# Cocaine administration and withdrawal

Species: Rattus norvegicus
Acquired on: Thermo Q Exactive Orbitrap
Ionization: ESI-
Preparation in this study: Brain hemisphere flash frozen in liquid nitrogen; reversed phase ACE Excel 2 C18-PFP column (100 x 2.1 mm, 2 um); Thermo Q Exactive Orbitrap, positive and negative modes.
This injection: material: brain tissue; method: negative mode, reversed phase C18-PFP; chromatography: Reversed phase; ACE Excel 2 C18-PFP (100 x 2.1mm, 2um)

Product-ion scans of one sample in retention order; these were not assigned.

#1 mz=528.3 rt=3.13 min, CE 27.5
#Ion m/z, Abund
334.2, 28
335.2, 5
366.2, 100
367.3, 14

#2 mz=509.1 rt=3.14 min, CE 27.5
#Ion m/z, Abund
225.0, 20
225.9, 4
227.0, 17
241.9, 100
243.0, 17
244.0, 95
244.9, 8
263.0, 9
265.1, 32
266.2, 5
490.3, 4

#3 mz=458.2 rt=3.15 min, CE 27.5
#Ion m/z, Abund
398.1, 5
399.2, 100
440.1, 8

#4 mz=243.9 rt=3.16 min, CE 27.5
#Ion m/z, Abund
226.1, 13
226.9, 100
227.9, 4

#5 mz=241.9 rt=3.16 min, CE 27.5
#Ion m/z, Abund
224.9, 100
225.9, 7

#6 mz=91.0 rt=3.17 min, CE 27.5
#Ion m/z, Abund
58.9, 6
70.9, 8
88.9, 3
91.0, 100

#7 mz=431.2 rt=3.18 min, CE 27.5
#Ion m/z, Abund
243.2, 4
273.2, 8
275.2, 16
305.2, 15
306.1, 5
319.1, 70
320.1, 19
349.1, 57
350.1, 14
351.2, 100
352.3, 20
413.3, 4

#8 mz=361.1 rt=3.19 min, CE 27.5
#Ion m/z, Abund
269.9, 7
271.1, 10
273.1, 10
289.0, 50
290.0, 9
300.1, 11
312.1, 6
316.1, 6
317.1, 100
318.0, 21

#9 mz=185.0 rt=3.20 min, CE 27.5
#Ion m/z, Abund
69.0, 29
89.0, 55
90.0, 5
91.9, 6
96.8, 22
110.0, 11
111.0, 29
115.0, 37
122.8, 15
125.1, 8
126.2, 7
127.0, 8
141.0, 100
142.2, 6
147.0, 4
167.0, 70
185.1, 61

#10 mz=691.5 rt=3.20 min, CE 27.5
#Ion m/z, Abund
516.7, 15
575.8, 15
614.4, 15
631.2, 21
632.2, 7
642.3, 9
643.1, 9
646.5, 22
647.2, 27
653.3, 26
654.4, 17
657.9, 100
658.9, 18
662.5, 8
672.0, 10
673.2, 17
674.2, 16
680.5, 55

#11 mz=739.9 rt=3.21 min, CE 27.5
#Ion m/z, Abund
629.0, 100

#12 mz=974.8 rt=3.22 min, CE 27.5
#Ion m/z, Abund
788.4, 5
863.1, 9
906.7, 4
908.7, 5
913.6, 7
930.4, 14
931.2, 22
937.8, 17
943.4, 15
944.3, 14
951.5, 18
952.8, 100
953.5, 23
956.4, 36
957.3, 18
959.7, 15
965.1, 12
966.1, 5

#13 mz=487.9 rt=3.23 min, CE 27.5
#Ion m/z, Abund
265.1, 5
376.3, 7
406.3, 11
408.1, 100
409.1, 7

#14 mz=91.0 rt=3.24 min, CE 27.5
#Ion m/z, Abund
58.9, 6
61.0, 1
71.0, 7
88.9, 4
91.0, 100

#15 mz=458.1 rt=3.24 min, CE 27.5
#Ion m/z, Abund
148.0, 15
190.0, 100
223.0, 15
234.1, 8
348.0, 12
399.1, 6
440.3, 7

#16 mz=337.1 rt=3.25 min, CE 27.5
#Ion m/z, Abund
293.1, 100
294.2, 9

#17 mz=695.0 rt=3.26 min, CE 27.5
#Ion m/z, Abund
483.7, 8
610.2, 6
632.6, 8
668.5, 13
675.1, 17
676.0, 5
679.4, 100
683.7, 10
684.3, 4

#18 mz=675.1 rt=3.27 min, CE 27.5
#Ion m/z, Abund
277.1, 7
293.0, 35
294.1, 4
337.1, 100
338.2, 12

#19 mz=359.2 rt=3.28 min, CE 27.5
#Ion m/z, Abund
313.0, 7
315.0, 100
316.1, 20

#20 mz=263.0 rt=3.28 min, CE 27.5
#Ion m/z, Abund
217.1, 4
221.0, 100
222.1, 11
245.0, 47
246.0, 7

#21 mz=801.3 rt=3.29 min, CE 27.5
#Ion m/z, Abund
690.1, 100
691.1, 10
740.7, 5

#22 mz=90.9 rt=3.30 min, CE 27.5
#Ion m/z, Abund
58.4, 1
59.0, 3
70.9, 7
88.8, 2
90.8, 100

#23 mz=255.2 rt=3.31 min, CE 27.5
#Ion m/z, Abund
74.0, 10
130.9, 7
180.1, 11
210.0, 5
211.1, 100
212.1, 7
236.4, 4
237.2, 8

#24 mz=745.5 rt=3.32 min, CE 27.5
#Ion m/z, Abund
685.3, 6
686.0, 5
690.1, 11
699.9, 4
700.7, 4
701.3, 9
717.4, 5
718.1, 4
725.8, 18
726.5, 18
727.5, 20
730.3, 100
732.3, 31
733.2, 36
734.9, 19

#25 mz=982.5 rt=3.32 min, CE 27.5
#Ion m/z, Abund
657.0, 13
666.0, 30
871.2, 19
899.9, 100
901.0, 16
921.5, 9
924.7, 12
927.8, 12
931.7, 26
936.2, 100
937.4, 23
939.3, 10
942.3, 16
943.6, 22
951.0, 47
963.2, 11
964.3, 13
972.7, 8

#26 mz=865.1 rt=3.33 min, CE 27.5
#Ion m/z, Abund
295.2, 8
512.4, 6
738.6, 100
739.5, 17
747.7, 23
748.6, 6
819.5, 14
820.7, 7
832.4, 5
842.3, 7
843.8, 6
846.8, 25
847.6, 28
848.5, 13
849.6, 20
854.5, 8
855.2, 4
855.9, 18

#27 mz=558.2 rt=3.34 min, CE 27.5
#Ion m/z, Abund
496.6, 5
539.2, 4
542.8, 35
543.6, 7
547.3, 100

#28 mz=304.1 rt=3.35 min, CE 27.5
#Ion m/z, Abund
260.1, 100

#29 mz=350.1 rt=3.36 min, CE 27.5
#Ion m/z, Abund
211.2, 12
245.1, 21
263.1, 100

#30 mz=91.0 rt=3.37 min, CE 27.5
#Ion m/z, Abund
59.0, 4
70.9, 8
89.0, 3
91.1, 100

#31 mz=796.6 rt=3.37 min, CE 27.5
#Ion m/z, Abund
709.6, 7
746.5, 4
752.4, 80
758.3, 5
778.6, 13
779.5, 19
784.9, 100

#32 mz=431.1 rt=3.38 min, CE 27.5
#Ion m/z, Abund
241.1, 8
243.1, 5
273.2, 24
275.1, 17
289.9, 5
305.2, 40
306.3, 11
317.2, 9
319.1, 73
320.1, 16
334.2, 5
349.2, 100
350.3, 29
351.1, 73
352.2, 15
355.2, 8
412.3, 8
413.2, 4

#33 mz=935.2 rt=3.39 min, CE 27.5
#Ion m/z, Abund
539.2, 82
540.3, 31
557.3, 7
619.2, 43
620.3, 16
637.3, 100
638.3, 30
917.1, 50
917.9, 17
918.6, 7
926.1, 35

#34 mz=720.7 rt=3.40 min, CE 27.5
#Ion m/z, Abund
666.3, 8
670.3, 7
676.0, 7
676.7, 8
680.1, 7
681.0, 10
684.1, 14
690.0, 21
691.1, 13
694.1, 8
698.7, 24
699.8, 35
700.6, 15
704.6, 100
705.4, 45
708.7, 37
709.3, 15
710.6, 45

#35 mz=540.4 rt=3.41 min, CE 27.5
#Ion m/z, Abund
529.4, 100

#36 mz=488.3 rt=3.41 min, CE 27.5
#Ion m/z, Abund
376.2, 11
406.2, 19
407.4, 8
408.2, 100
409.3, 22
412.3, 10
443.3, 8
469.3, 6

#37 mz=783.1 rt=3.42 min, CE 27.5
#Ion m/z, Abund
719.4, 9
765.2, 26
766.0, 8
773.9, 100
774.6, 94

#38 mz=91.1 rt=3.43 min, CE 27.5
#Ion m/z, Abund
59.0, 5
71.0, 6
89.0, 4
90.9, 100

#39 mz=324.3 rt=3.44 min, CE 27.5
#Ion m/z, Abund
205.1, 100
206.2, 12
249.2, 26
250.2, 5
262.2, 39
263.1, 5
279.3, 4
280.3, 24
306.1, 95
307.2, 21

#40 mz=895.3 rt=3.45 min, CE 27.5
#Ion m/z, Abund
841.2, 5
850.2, 24
856.2, 26
857.0, 6
862.2, 5
865.1, 79
865.9, 15
871.2, 80
872.0, 16
877.1, 7
880.1, 100
880.9, 12

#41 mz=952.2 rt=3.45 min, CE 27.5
#Ion m/z, Abund
844.4, 5
898.4, 5
904.0, 4
907.1, 21
908.0, 5
913.3, 32
914.1, 6
919.1, 9
921.9, 49
922.6, 59
928.1, 100
928.9, 21
934.2, 16
937.0, 90
937.9, 12

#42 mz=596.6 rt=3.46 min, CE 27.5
#Ion m/z, Abund
566.6, 15
570.7, 8
576.6, 100
580.6, 33
586.4, 45

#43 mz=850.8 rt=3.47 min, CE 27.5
#Ion m/z, Abund
739.6, 100
740.4, 15

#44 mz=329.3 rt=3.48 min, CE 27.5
#Ion m/z, Abund
253.2, 6
254.1, 5
271.2, 100
272.3, 16
311.2, 35
312.1, 8

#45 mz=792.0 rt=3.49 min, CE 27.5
#Ion m/z, Abund
699.6, 4
741.6, 4
747.2, 5
747.9, 100
774.3, 35
779.8, 35
780.4, 86

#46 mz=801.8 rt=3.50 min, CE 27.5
#Ion m/z, Abund
756.4, 8
783.7, 23
784.7, 4
792.5, 100
793.1, 95
794.0, 6

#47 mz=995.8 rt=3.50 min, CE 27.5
#Ion m/z, Abund
872.6, 4
941.9, 8
942.7, 5
951.2, 5
963.1, 5
964.5, 18
965.6, 15
969.0, 7
969.8, 7
973.6, 9
976.2, 32
977.3, 54
978.1, 100
979.1, 8
980.2, 4
985.1, 27
986.0, 4

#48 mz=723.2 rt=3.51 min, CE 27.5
#Ion m/z, Abund
689.1, 4
696.5, 5
703.5, 12
707.8, 100
712.2, 8

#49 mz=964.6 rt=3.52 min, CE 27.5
#Ion m/z, Abund
716.8, 5
717.6, 4
937.8, 6
938.6, 7
944.0, 100
946.7, 5
949.9, 48
952.7, 12

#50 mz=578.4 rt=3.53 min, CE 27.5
#Ion m/z, Abund
473.6, 4
477.9, 11
483.8, 19
562.5, 17
566.0, 100
566.7, 10
567.6, 4
569.5, 15

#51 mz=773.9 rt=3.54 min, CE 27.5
#Ion m/z, Abund
754.0, 14
754.7, 7
758.6, 100
763.0, 5

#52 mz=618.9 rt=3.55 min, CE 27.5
#Ion m/z, Abund
477.8, 7
483.8, 8
603.1, 16
606.7, 100
610.1, 5

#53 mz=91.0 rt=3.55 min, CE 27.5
#Ion m/z, Abund
59.0, 5
71.0, 6
88.9, 3
90.9, 100

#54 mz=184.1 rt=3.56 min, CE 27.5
#Ion m/z, Abund
89.0, 74
93.1, 9
97.1, 11
101.2, 16
108.9, 15
110.0, 8
125.1, 15
137.2, 9
139.0, 100
140.2, 7
141.1, 9
155.2, 19
156.1, 11
165.1, 41
166.1, 6
166.9, 12
168.1, 8
168.9, 6

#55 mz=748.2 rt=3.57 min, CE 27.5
#Ion m/z, Abund
516.8, 13
667.1, 6
688.8, 9
689.7, 9
692.5, 6
703.4, 83
704.3, 9
708.1, 6
710.1, 14
713.9, 6
714.6, 100
727.9, 6
732.4, 69
733.4, 6
736.9, 37

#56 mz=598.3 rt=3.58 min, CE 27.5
#Ion m/z, Abund
459.0, 5
472.0, 5
516.8, 45
559.2, 6
562.7, 81
567.5, 14
568.4, 5
571.4, 56
572.2, 5
582.5, 4
585.9, 100
589.3, 53

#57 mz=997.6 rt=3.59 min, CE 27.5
#Ion m/z, Abund
708.5, 5
952.7, 5
971.2, 5
976.4, 26
977.1, 100
982.8, 32
983.4, 20
985.7, 6

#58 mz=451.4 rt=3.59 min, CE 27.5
#Ion m/z, Abund
225.1, 100
226.2, 12
367.3, 13
433.4, 51
434.5, 14

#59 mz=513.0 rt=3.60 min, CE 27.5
#Ion m/z, Abund
320.6, 5
326.2, 6
384.2, 5
451.5, 100
452.2, 7
468.4, 10
494.3, 17
495.4, 11
502.5, 5

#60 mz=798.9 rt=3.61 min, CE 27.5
#Ion m/z, Abund
516.7, 4
743.2, 5
754.3, 63
755.2, 7
760.7, 10
765.4, 100
767.4, 4
775.7, 15
783.2, 21
783.9, 5
787.8, 14
